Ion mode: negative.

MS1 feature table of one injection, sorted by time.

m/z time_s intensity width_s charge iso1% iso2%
128.033 70 2.1e1 3 - - -
254.077 71 5.7e1 9 - - -
308.077 71 3.1e1 4 - - -
479.958 71 2.9e1 5 - - -
354.062 71 1.4e1 3 - - -
129.017 71 1.4e1 6 - - -
426.019 71 1.1e1 6 - - -
162.902 71 8.2e0 7 - - -
459.959 71 1.4e1 3 - - -
168.893 71 9.1e0 5 - - -
288.063 72 3.9e1 8 - - -
143.044 72 3.2e1 5 - - -
135.029 72 1.1e1 4 - - -
347.032 72 7.1e0 4 - - -
307.081 72 5.5e1 7 - - -
399.943 72 3.4e1 8 - - -
404.043 72 2.2e1 7 - - -
667.062 72 1.9e1 5 - - -
160.006 72 1.9e1 9 - - -
338.070 73 3.1e1 3 - - -
666.062 73 2.2e1 4 - - -
135.056 73 8.1e0 6 - - -
113.027 73 7.8e0 6 - - -
308.073 73 3.3e1 7 - - -
177.031 73 1.9e1 6 - - -
247.849 73 1.2e1 3 - - -
457.965 74 3.6e1 8 - - -
173.007 74 3.3e1 3 - - -
323.029 74 3.0e1 5 - - -
176.029 74 2.2e1 4 - - -
572.966 74 1.5e1 6 - - -
183.014 74 1.3e1 16 - - -
401.947 74 4.4e1 5 - - -
403.966 74 3.3e1 3 - - -
419.958 74 1.2e1 5 - - -
137.009 75 4.8e1 45 - - -
643.162 75 3.4e1 4 - - -
399.938 75 3.0e1 4 - - -
112.990 75 2.8e1 4 - - -
177.031 75 1.9e1 6 - - -
103.922 75 1.1e1 4 - - -
168.898 76 1.0e1 4 - - -
324.895 76 1.0e1 4 - - -
611.157 76 7.1e0 4 - - -
152.900 77 2.7e1 9 - - -
273.089 77 1.4e1 5 - - -
495.923 78 1.3e1 6 - - -
119.036 78 1.1e1 3 - - -
163.064 79 2.4e1 4 - - -
879.180 79 1.2e1 3 - - -
620.000 79 1.1e1 6 - - -
116.931 79 1.3e1 6 - - -
601.123 80 2.0e1 4 - - -
444.000 80 8.1e0 4 - - -
354.991 81 1.2e1 2 - - -
577.917 81 7.9e0 4 - - -
116.927 81 1.2e1 10 - - -
620.024 81 1.0e1 7 - - -
323.889 82 1.0e1 5 - - -
103.919 82 9.1e0 5 - - -
103.926 83 1.3e1 7 - - -
230.954 85 2.1e1 7 - - -
457.964 86 4.5e1 8 - - -
704.024 86 4.3e1 6 - - -
228.098 86 1.5e1 4 - - -
345.033 87 5.5e1 7 - - -
146.046 87 2.2e1 4 - - -
145.061 87 2.0e1 9 - - -
1027.075 87 1.7e1 4 - - -
767.023 87 1.2e1 4 - - -
441.997 87 4.2e1 5 - - -
230.958 87 3.5e1 3 - - -
707.036 87 3.2e1 3 - - -
406.024 87 1.6e1 6 - - -
787.029 88 2.8e1 7 - - -
405.052 88 1.1e1 4 - - -
635.125 88 5.0e1 6 - - -
764.038 88 4.6e1 6 - - -
801.994 88 3.6e1 4 1 82 -
354.992 88 3.4e1 5 1 38 85
1011.088 88 3.3e1 5 - - -
698.050 88 2.6e1 7 - - -
1012.123 88 2.2e1 5 - - -
197.060 88 2.1e1 6 - - -
699.047 88 2.0e1 3 - - -
153.063 88 1.9e1 7 - - -
180.055 88 1.4e1 5 - - -
426.011 88 1.2e1 5 - - -
315.003 89 5.0e1 8 - - -
613.150 89 3.8e1 6 - - -
638.104 89 3.2e1 5 - - -
135.058 89 2.4e1 7 - - -
639.118 89 2.0e1 5 - - -
320.056 89 1.5e1 4 - - -
971.163 89 1.0e1 4 - - -
346.028 89 4.5e1 4 - - -
177.035 89 4.3e1 5 - - -
314.998 89 4.1e1 5 - - -
847.134 89 2.7e1 4 - - -
376.023 89 2.5e1 6 - - -
274.104 89 2.1e1 3 - - -
743.001 89 1.4e1 8 - - -
786.008 89 9.1e0 4 - - -
719.982 90 1.8e1 5 - - -
997.154 90 8.1e0 3 - - -
361.996 90 3.6e1 5 - - -
203.016 90 2.7e1 3 - - -
760.067 90 1.4e1 6 - - -
397.937 91 1.3e1 4 - - -
185.052 91 1.2e1 6 - - -
913.254 91 3.1e1 5 - - -
203.021 91 2.1e1 4 - - -
781.069 91 1.9e1 6 - - -
848.139 92 1.0e1 4 - - -
390.976 92 6.1e0 4 - - -
571.973 92 8.0e0 6 - - -
183.011 93 1.7e1 4 - - -
592.965 93 1.5e1 6 - - -
112.988 93 1.0e1 6 - - -
158.888 94 8.1e0 5 - - -
102.951 94 1.1e1 7 - - -
405.999 94 3.0e0 4 - - -
199.937 95 6.6e0 4 - - -
186.865 95 6.1e0 6 - - -
565.047 96 4.5e1 7 - - -
152.901 96 1.9e1 5 - - -
103.921 97 1.3e1 8 - - -
566.040 97 8.1e0 6 - - -
440.885 97 6.1e0 3 - - -
134.987 97 5.1e0 4 - - -
534.966 97 2.6e1 6 1 31 -
345.896 97 1.1e1 5 - - -
183.013 97 1.0e1 3 - - -
168.898 97 7.1e0 3 - - -
196.894 97 7.1e0 5 - - -
372.041 98 5.0e1 9 - - -
571.946 98 1.4e1 5 - - -
488.944 98 1.4e1 5 - - -
145.927 98 4.2e0 6 - - -
588.943 98 3.6e0 4 - - -
126.950 100 1.6e1 5 - - -
284.931 101 1.5e1 7 - - -
115.003 101 3.1e1 4 - - -
215.943 101 9.1e0 7 - - -
426.018 101 3.0e0 3 - - -
177.909 102 9.2e0 5 - - -
308.084 102 5.1e0 6 - - -
151.028 102 1.2e1 4 - - -
318.989 104 1.3e1 3 - - -
666.052 104 5.1e0 5 - - -
126.946 105 1.3e1 3 - - -
146.935 105 4.1e0 7 - - -
434.133 106 5.1e0 4 - - -
631.169 107 5.0e1 3 - - -
1097.325 107 2.5e1 2 - - -
612.144 107 1.6e1 7 - - -
1099.334 107 8.1e0 3 - - -
183.015 107 1.6e1 11 - - -
188.060 107 1.2e1 4 - - -
122.900 108 3.2e0 4 - - -
137.008 110 3.9e1 8 - - -
312.112 110 3.5e1 4 - - -
183.011 110 1.3e1 5 - - -
120.998 110 1.7e1 5 - - -
331.957 111 2.4e1 3 - - -
152.899 111 1.5e1 9 - - -
112.988 111 7.2e0 8 - - -
357.970 111 2.8e1 4 - - -
935.303 112 2.3e1 3 - - -
128.931 112 3.0e0 3 - - -
309.119 112 2.6e1 5 - - -
468.102 112 1.8e1 4 - - -
383.117 112 1.8e1 4 - - -
668.131 112 1.0e1 3 - - -
306.080 113 2.8e1 6 - - -
677.180 113 5.1e0 3 - - -
664.064 114 5.2e1 3 - - -
649.092 114 3.6e1 4 - - -
1339.402 114 3.1e1 5 - - -
709.101 114 1.4e1 6 - - -
128.964 114 7.1e0 3 - - -
113.022 114 5.1e0 6 - - -
344.036 114 5.2e1 5 - - -
631.161 114 5.0e1 3 - - -
452.043 114 3.7e1 5 - - -
762.006 114 1.5e1 4 - - -
667.105 114 1.0e1 5 - - -
895.243 115 1.1e1 5 - - -
587.178 115 4.1e0 3 - - -
565.046 115 2.4e1 5 - - -
779.212 115 1.9e1 5 - - -
102.953 115 1.4e1 3 - - -
1241.383 116 4.4e1 3 - - -
540.046 116 1.5e1 6 - - -
103.921 116 1.2e1 12 - - -
548.962 116 8.1e0 4 - - -
134.990 116 7.1e0 3 - - -
805.239 117 9.1e0 5 - - -
773.230 117 7.1e0 4 - - -
558.109 117 6.1e0 4 - - -
178.049 117 4.6e1 5 - - -
568.081 117 1.3e1 3 - - -
149.042 117 5.5e0 3 - - -
340.106 118 3.2e1 4 - - -
523.134 118 1.3e1 3 - - -
179.056 118 7.8e0 5 - - -
816.133 118 1.3e1 3 - - -
1309.387 118 7.1e0 3 - - -
656.193 118 5.1e0 5 - - -
620.023 119 1.1e1 4 - - -
161.046 120 2.5e1 8 - - -
1060.307 120 1.8e1 2 - - -
229.020 120 7.1e0 8 - - -
101.025 120 6.4e0 6 - - -
548.972 120 3.5e1 4 - - -
103.922 120 1.2e1 4 - - -
146.942 120 7.1e0 5 - - -
1160.849 121 2.0e1 5 - - -
145.928 121 7.9e0 6 - - -
1161.325 122 1.2e1 4 - - -
926.272 122 9.1e0 4 - - -
1232.857 122 7.1e0 3 - - -
779.231 122 6.9e0 5 - - -
1313.896 123 1.7e1 5 - - -
118.994 123 5.1e0 7 - - -
130.087 123 4.1e1 4 - - -
282.083 123 2.8e1 3 - - -
835.245 123 1.1e1 3 - - -
565.038 124 2.5e1 10 - - -
1466.933 124 2.2e1 4 - - -
183.018 124 1.5e1 8 - - -
161.048 125 2.0e1 5 - - -
1079.311 125 1.8e1 9 - - -
1232.845 125 1.4e1 4 - - -
1619.967 125 1.4e1 3 - - -
646.179 126 3.7e1 3 - - -
1007.292 126 2.0e1 4 - - -
341.100 126 1.5e1 5 - - -
306.070 126 1.4e1 6 - - -
664.106 126 1.1e1 5 - - -
206.973 126 1.1e1 4 - - -
1232.365 126 1.7e1 5 1 53 -
1773.526 126 1.5e1 4 - - -
1691.450 127 8.1e0 3 - - -
1385.896 127 2.2e1 3 - - -
1538.938 127 1.3e1 4 - - -
436.038 127 9.6e0 5 - - -
565.050 128 1.3e1 5 - - -
1314.383 128 9.1e0 3 - - -
1232.891 129 8.1e0 3 - - -
134.989 129 8.1e0 4 - - -
438.036 130 5.1e0 5 - - -
103.919 130 1.2e1 4 - - -
1151.393 130 3.0e0 5 - - -
620.031 131 7.1e0 4 - - -
161.045 132 2.8e1 15 - - -
229.023 132 7.1e0 4 - - -
1079.340 132 5.1e0 6 - - -
102.949 132 1.7e1 12 - - -
103.923 132 9.1e0 3 - - -
405.000 132 5.1e0 5 - - -
156.894 133 8.1e0 5 - - -
115.925 133 4.1e0 6 - - -
113.028 134 1.5e1 4 - - -
118.996 134 4.1e0 11 - - -
184.939 134 3.0e0 4 - - -
113.025 135 6.1e0 9 - - -
1626.481 135 5.3e0 5 - - -
137.009 136 5.1e1 47 - - -
132.871 136 6.1e0 4 - - -
362.028 136 3.7e1 4 - - -
116.929 136 2.4e1 6 - - -
363.039 136 1.9e1 4 - - -
522.038 136 5.1e0 5 - - -
643.117 137 1.4e1 3 - - -
1626.994 137 8.1e0 4 - - -
612.156 137 7.1e0 6 - - -
1015.302 137 5.1e0 5 - - -
1255.365 138 1.0e1 5 - - -
303.076 138 3.0e0 4 - - -
147.069 139 4.1e1 3 - - -
590.035 139 3.9e1 3 - - -
565.031 139 1.4e1 4 - - -
1239.884 139 6.1e0 4 - - -
611.145 139 2.7e1 9 - - -
306.085 140 8.1e0 4 - - -
162.900 140 6.1e0 6 - - -
174.870 140 5.1e0 5 - - -
284.130 141 2.4e1 5 - - -
146.940 141 1.0e1 7 - - -
103.924 141 1.2e1 3 - - -
301.107 141 8.1e0 5 - - -
102.950 142 1.5e1 3 - - -
404.061 142 1.4e1 3 - - -
420.079 142 2.5e1 4 - - -
301.101 142 1.1e1 3 - - -
470.991 143 8.1e0 4 - - -
103.918 144 1.3e1 4 - - -
145.932 144 6.1e0 8 - - -
163.042 145 5.0e1 3 - - -
367.069 145 3.4e1 3 - - -
323.985 145 1.5e1 4 - - -
162.900 145 9.1e0 3 - - -
206.973 146 1.3e1 10 - - -
118.991 146 6.1e0 5 - - -
283.047 146 1.6e1 4 - - -
102.953 146 1.6e1 5 - - -
178.984 147 7.1e0 5 - - -
145.932 147 6.1e0 8 - - -
1011.293 147 6.1e0 3 - - -
161.046 148 3.5e1 4 - - -
113.024 148 1.9e1 3 - - -
453.947 148 1.3e1 5 - - -
101.026 148 2.8e1 3 - - -
178.978 149 8.1e0 4 - - -
116.929 150 1.5e1 8 - - -
103.925 150 1.3e1 5 - - -
160.890 152 7.1e0 4 - - -
162.986 153 1.4e1 9 - - -
145.934 153 9.1e0 4 - - -
404.074 153 5.0e0 3 - - -
103.056 154 1.7e1 2 - - -
624.016 154 5.1e1 2 - - -
458.945 155 3.5e1 3 - - -
493.022 155 3.5e1 3 - - -
404.012 155 2.0e1 4 - - -
495.033 155 1.7e1 3 - - -
410.474 155 1.0e1 3 - - -
461.033 156 2.1e1 5 - - -
183.015 156 1.8e1 5 - - -
507.044 156 1.3e1 3 - - -
482.032 156 1.1e1 3 - - -
343.083 156 6.1e0 4 - - -
118.995 158 4.1e0 3 - - -
167.033 158 1.3e1 3 - - -
183.010 159 1.6e1 2 - - -
116.931 159 1.5e1 3 - - -
156.071 159 1.3e1 4 - - -
436.034 159 6.2e0 4 - - -
114.055 159 1.4e1 4 - - -
153.019 160 5.6e1 3 - - -
655.103 160 4.7e1 2 - - -
631.147 160 4.5e1 2 - - -
152.012 160 3.5e1 3 - - -
393.027 160 1.0e1 3 - - -
207.091 160 3.2e1 3 - - -
116.929 160 2.1e1 5 - - -
128.074 160 1.5e1 4 - - -
113.028 160 1.0e1 4 - - -
392.002 161 4.0e1 3 - - -
101.024 161 1.4e1 4 - - -
161.047 161 1.2e1 5 - - -
146.936 162 9.1e0 5 - - -
175.061 162 9.1e0 5 - - -
514.205 162 1.1e1 3 - - -
134.987 163 1.0e1 8 - - -
146.079 163 1.5e1 3 - - -
727.174 164 3.9e1 2 - - -
279.958 165 2.9e1 4 - - -
102.950 165 1.7e1 9 - - -
160.041 166 1.5e1 3 - - -
477.032 166 1.0e1 3 - - -
195.973 166 5.1e0 3 - - -
137.009 168 4.7e1 19 - - -
385.076 168 4.0e1 4 - - -
115.922 168 7.0e0 7 - - -
514.218 168 1.6e1 5 - - -
178.978 169 8.1e0 7 - - -
112.990 170 5.5e0 5 - - -
383.948 170 2.3e1 3 - - -
178.845 171 7.1e0 5 - - -
452.034 172 5.6e1 4 - - -
197.044 173 4.8e1 3 - - -
359.094 173 3.2e1 3 - - -
513.154 173 1.2e1 4 - - -
565.045 173 8.1e0 5 - - -
422.021 174 1.0e1 5 - - -
162.979 175 1.2e1 6 - - -
385.119 175 3.5e1 3 - - -
600.066 175 1.6e1 5 - - -
463.044 176 2.4e1 3 - - -
159.894 177 8.1e0 4 - - -
160.894 177 6.1e0 7 - - -
118.993 178 1.1e1 9 - - -
112.986 179 1.4e1 4 - - -
158.975 180 2.3e1 2 - - -
116.930 180 2.1e1 16 - - -
183.016 180 2.3e1 8 - - -
611.139 180 1.0e1 6 - - -
114.947 180 5.1e0 6 - - -
480.090 180 4.1e0 3 - - -
1153.403 181 2.6e1 4 - - -
164.897 181 7.1e0 4 - - -
117.934 182 6.4e0 4 - - -
134.987 183 1.3e1 12 - - -
397.113 183 8.1e0 4 - - -
115.919 183 7.1e0 4 - - -
103.922 184 1.4e1 4 - - -
472.959 185 5.5e1 4 - - -
1290.117 186 4.1e1 4 - - -
